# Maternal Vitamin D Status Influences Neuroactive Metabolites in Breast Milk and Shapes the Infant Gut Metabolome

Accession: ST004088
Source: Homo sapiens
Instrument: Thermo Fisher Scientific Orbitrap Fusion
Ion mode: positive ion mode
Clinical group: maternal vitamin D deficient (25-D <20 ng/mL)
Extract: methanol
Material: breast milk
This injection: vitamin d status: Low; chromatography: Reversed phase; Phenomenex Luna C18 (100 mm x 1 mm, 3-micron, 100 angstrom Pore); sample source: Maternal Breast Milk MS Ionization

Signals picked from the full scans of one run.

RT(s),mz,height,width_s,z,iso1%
2034,585.4488,9.9e4,3,1,41
2034,391.2843,5.0e4,4,-,-
2034,631.5042,5.0e4,4,1,48
2034,643.5871,4.9e4,4,-,-
2034,365.1055,4.8e4,4,-,-
2034,580.4934,4.7e4,3,-,-
2034,621.5197,3.9e4,3,-,-
2034,379.2386,3.5e4,4,-,-
2034,409.2715,2.7e4,4,1,29
2034,451.3418,1.8e4,3,-,-
2034,522.5972,1.5e4,3,-,-
2034,608.5246,1.3e4,4,-,-
2037,111.5220,1.5e4,2,-,-
2037,365.1055,5.2e4,4,-,-
2037,149.9307,5.1e4,3,-,-
2037,259.1905,4.6e4,4,-,-
2037,217.1047,3.0e4,3,-,-
2037,162.0761,3.0e4,4,-,-
2037,343.1235,2.9e4,3,-,-
2037,349.1834,2.1e4,11,-,-
2037,379.7398,1.8e4,3,-,-
2037,577.3953,1.3e4,4,-,-
2039,632.5073,2.7e4,4,-,-
2039,622.5231,1.9e4,10,-,-
2039,392.2876,1.4e4,6,-,-
2039,419.3155,1.3e4,8,-,-
2040,451.3418,1.7e4,5,-,-
2041,585.4486,1.2e5,2,1,40
2041,433.2984,1.0e5,2,1,16
2041,124.0869,7.0e4,10,-,-
2041,141.9833,7.0e4,6,-,-
2041,147.9311,6.0e4,7,-,-
2041,207.0175,5.9e4,3,1,7
2041,580.4934,5.3e4,2,1,32
2041,643.5870,4.8e4,5,1,42
2041,621.5197,4.8e4,10,-,-
2041,165.9910,4.7e4,6,-,-
2041,156.9907,3.7e4,9,-,-
2041,100.5100,3.4e4,8,-,-
2041,247.1666,3.3e4,9,-,-
2041,115.9641,2.8e4,2,-,-
2041,184.0016,2.4e4,5,-,-
2041,615.4650,2.0e4,6,1,46
2041,167.9864,1.8e4,2,-,-
2041,641.4783,1.6e4,10,1,38
2041,158.9861,1.6e4,5,-,-
2041,639.5558,1.6e4,10,-,-
2041,416.3735,1.6e4,4,-,-
2041,475.3999,1.5e4,3,-,-
2041,411.7972,1.3e4,2,-,-
2041,631.5039,7.4e4,2,-,-
2041,373.3220,5.8e4,2,1,12
2041,550.6283,3.0e4,5,1,38
2041,554.5142,2.4e4,7,-,-
2041,617.4808,2.1e4,6,1,48
2041,608.5244,1.9e4,6,-,-
2041,561.4512,1.9e4,4,1,50
2041,522.5972,1.7e4,3,1,44
2041,543.4078,1.5e4,5,1,44
2041,517.3923,1.4e4,10,-,-
2041,543.9834,1.4e4,4,-,-
2041,507.4042,1.3e4,6,-,-
2041,427.3779,1.3e4,2,-,-
2045,112.0182,6.0e4,3,-,-
2045,144.0655,1.3e4,2,-,-
2048,141.9833,7.1e4,2,-,-
2048,547.4391,3.8e4,3,1,35
2048,644.5900,2.0e4,2,-,-
2050,631.5040,5.7e4,4,-,-
2050,146.9803,3.6e4,7,-,-
2050,339.3451,3.2e4,1,-,-
2050,325.1130,2.3e4,5,-,-
2050,550.6285,2.0e4,6,-,-
2050,577.3955,1.3e4,4,1,39
2050,585.4487,8.7e4,4,1,41
2050,100.5100,4.4e4,4,-,-
2050,603.4825,4.1e4,4,1,54
2050,643.5872,3.9e4,4,1,51
2050,581.4969,1.8e4,6,-,-
2050,220.5386,1.8e4,6,-,-
2052,144.9821,6.5e4,2,-,-
2053,112.0180,8.3e4,4,-,-
2053,124.0869,5.3e4,3,-,-
2054,144.9821,7.4e4,2,-,-
2056,338.3418,9.3e4,8,-,-
2056,603.4825,4.0e4,6,-,-
2056,621.5196,3.9e4,6,-,-
2056,641.4782,1.4e4,6,-,-
2056,141.9833,7.3e4,4,-,-
2057,112.0180,5.9e4,4,-,-
2059,144.9821,9.5e4,3,-,-
2059,603.4925,3.1e4,8,-,-
2059,339.3451,2.5e4,8,-,-
2059,617.4806,1.6e4,8,-,-
2059,112.0180,1.2e5,2,-,-
2059,188.9577,9.7e4,20,1,5
2059,124.0870,8.5e4,9,-,-
2059,147.9311,7.6e4,12,-,-
2059,149.9308,6.9e4,103,-,-
2059,184.9856,5.6e4,4,1,7
2059,146.9803,5.4e4,11,-,-
2059,115.9641,3.4e4,6,-,-
2059,111.5220,2.4e4,3,-,-
2059,343.1236,2.3e4,4,1,12
2059,220.5386,2.1e4,4,-,-
2059,255.1479,2.0e4,4,-,-
2059,167.9414,1.6e4,5,-,-
2059,165.9417,1.5e4,4,-,-
2061,136.0216,1.1e5,4,-,-
2061,144.9821,1.0e5,11,-,-
2061,113.0168,1.5e4,4,-,-
2061,602.4262,1.4e4,4,-,-
2062,112.0180,6.9e4,4,-,-
2063,631.5040,7.4e4,2,1,38
2063,621.5195,4.8e4,2,1,45
2063,184.0016,3.3e4,5,1,7
2063,604.4857,2.8e4,2,1,16
2063,581.4968,2.8e4,2,-,-
2063,608.5244,1.7e4,5,-,-
2063,615.4650,1.5e4,2,1,55
2063,641.4783,1.5e4,4,-,-
2063,639.5558,1.4e4,4,1,58
2063,143.9809,1.4e4,5,-,-
2065,112.0181,7.5e4,1,-,-
2066,113.0168,1.9e4,4,-,-
2066,101.5088,1.5e4,2,-,-
2067,112.0180,1.2e5,6,-,-
2071,124.0870,7.0e4,4,-,-
2071,100.5100,6.7e4,3,-,-
2071,100.0140,1.2e4,2,-,-
2072,136.0216,8.2e4,4,-,-
2076,124.0869,1.0e5,6,-,-
2076,121.9662,1.5e4,28,-,-
2079,603.4924,2.5e4,3,-,-
2079,601.4225,2.5e4,3,1,45
2079,622.5230,2.2e4,5,-,-
2079,641.4782,1.4e4,3,-,-
2079,100.5100,7.8e4,2,-,-
2079,147.9311,6.2e4,17,-,-
2079,305.1571,3.7e4,8,-,-
2079,144.0655,2.1e4,2,-,-
2079,132.1020,1.5e4,2,-,-
2079,608.5244,1.5e4,2,-,-
2081,580.4930,1.0e5,3,1,33
2081,165.9910,8.8e4,6,-,-
2081,631.5038,8.1e4,3,-,-
2081,586.4520,5.8e4,3,1,22
2081,603.4823,5.5e4,3,-,-
2081,621.5195,5.3e4,3,-,-
2081,543.9832,2.9e4,4,1,16
2081,561.4512,2.4e4,5,-,-
2081,554.5137,1.7e4,2,-,-
2081,615.4644,1.6e4,2,-,-
2081,554.4778,1.3e4,2,-,-
2081,517.3922,1.2e4,5,-,-
2082,100.5100,9.5e4,3,-,-
2082,255.1479,3.2e4,3,-,-
2082,101.5088,1.5e4,3,-,-
2082,144.0655,1.4e4,3,-,-
2082,112.5197,1.4e4,4,-,-
2082,132.1019,1.4e4,2,-,-
2082,129.0547,1.3e4,4,-,-
2082,165.9417,1.2e4,20,-,-
2083,124.0869,1.0e5,5,-,-
2084,338.3417,7.6e4,2,-,-
2084,631.5036,7.2e4,2,1,40
2084,409.2714,4.0e4,2,1,20
2084,622.5227,2.1e4,3,-,-
2084,391.7852,1.6e4,2,-,-
2084,173.0784,1.5e4,10,-,-
2084,207.1241,1.4e4,2,-,-
2084,412.2985,1.3e4,6,-,-
2085,586.4517,3.5e4,2,-,-
2085,603.4823,3.2e4,2,-,-
2085,380.7376,1.4e4,8,-,-
2087,100.5100,7.3e4,3,-,-
2089,617.4802,3.1e4,4,1,36
2089,640.5577,1.2e4,4,-,-
2089,580.4929,6.6e4,4,1,37
2089,643.5869,4.6e4,3,1,45
2089,261.1309,4.2e4,5,-,-
2089,561.4508,4.1e4,4,1,41
2089,305.1570,3.7e4,5,-,-
2089,451.3414,3.0e4,6,1,31
2089,554.5137,2.3e4,4,-,-
2089,507.4041,2.2e4,4,-,-
2089,475.3995,1.8e4,2,-,-
2089,531.4076,1.7e4,4,-,-
2089,639.5554,1.7e4,4,-,-
2089,641.5709,1.7e4,4,1,56
2089,503.4307,1.6e4,4,-,-
2089,393.2094,1.4e4,4,1,21
2089,543.4076,1.4e4,6,-,-
2089,156.9906,9.9e4,3,-,-
2089,615.4643,2.2e4,4,1,43
2089,605.4260,1.6e4,3,1,34
2089,517.3921,1.5e4,5,1,35
2089,434.3009,1.5e4,2,-,-
2089,577.3945,1.5e4,4,1,39
2089,537.5349,1.4e4,3,-,-
